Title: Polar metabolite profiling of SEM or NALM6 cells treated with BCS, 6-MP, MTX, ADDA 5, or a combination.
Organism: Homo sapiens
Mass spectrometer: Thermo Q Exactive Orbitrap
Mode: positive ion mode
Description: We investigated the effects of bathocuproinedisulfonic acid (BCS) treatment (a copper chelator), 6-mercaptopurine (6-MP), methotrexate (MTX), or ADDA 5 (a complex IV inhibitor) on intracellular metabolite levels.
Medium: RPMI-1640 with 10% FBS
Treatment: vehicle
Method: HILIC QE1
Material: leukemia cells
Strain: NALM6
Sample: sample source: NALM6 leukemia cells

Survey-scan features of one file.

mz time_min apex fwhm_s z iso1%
410.374 9.05 8.8e4 13 - -
255.097 9.05 7.6e4 13 - -
139.123 9.08 7.7e5 214 - -
221.077 9.08 5.8e5 27 - -
302.086 9.08 5.6e5 16 - -
460.203 9.08 5.5e5 13 - -
166.063 9.08 4.8e5 11 - -
113.107 9.08 4.8e5 39 - -
114.091 9.08 3.9e5 37 - -
281.139 9.08 3.3e5 40 - -
166.060 9.08 3.3e5 16 - -
256.094 9.08 3.3e5 26 - -
131.118 9.08 3.2e5 21 - -
438.221 9.08 2.8e5 11 - -
721.506 9.08 2.6e5 10 1 70
506.256 9.08 2.2e5 10 - -
248.124 9.08 1.9e5 14 - -
321.053 9.08 1.7e5 11 - -
519.259 9.08 1.7e5 26 - -
369.038 9.08 1.6e5 6 - -
277.150 9.08 1.6e5 14 - -
522.252 9.08 1.2e5 18 - -
319.222 9.08 1.1e5 34 - -
182.165 9.08 1.0e5 74 - -
378.169 9.08 9.9e4 42 - -
503.230 9.08 9.1e4 6 - -
412.389 9.08 8.8e4 10 - -
95.060 9.08 8.8e4 27 - -
282.132 9.08 7.4e4 10 - -
315.058 9.11 4.8e5 14 - -
212.043 9.11 2.8e5 11 - -
273.119 9.11 2.4e5 16 - -
450.018 9.11 1.8e5 21 - -
652.052 9.11 1.4e5 18 - -
445.177 9.11 1.2e5 26 - -
160.097 9.11 1.2e5 18 - -
548.228 9.11 1.1e5 11 - -
356.167 9.11 1.1e5 13 - -
290.268 9.11 9.9e4 13 - -
380.099 9.11 8.8e4 24 - -
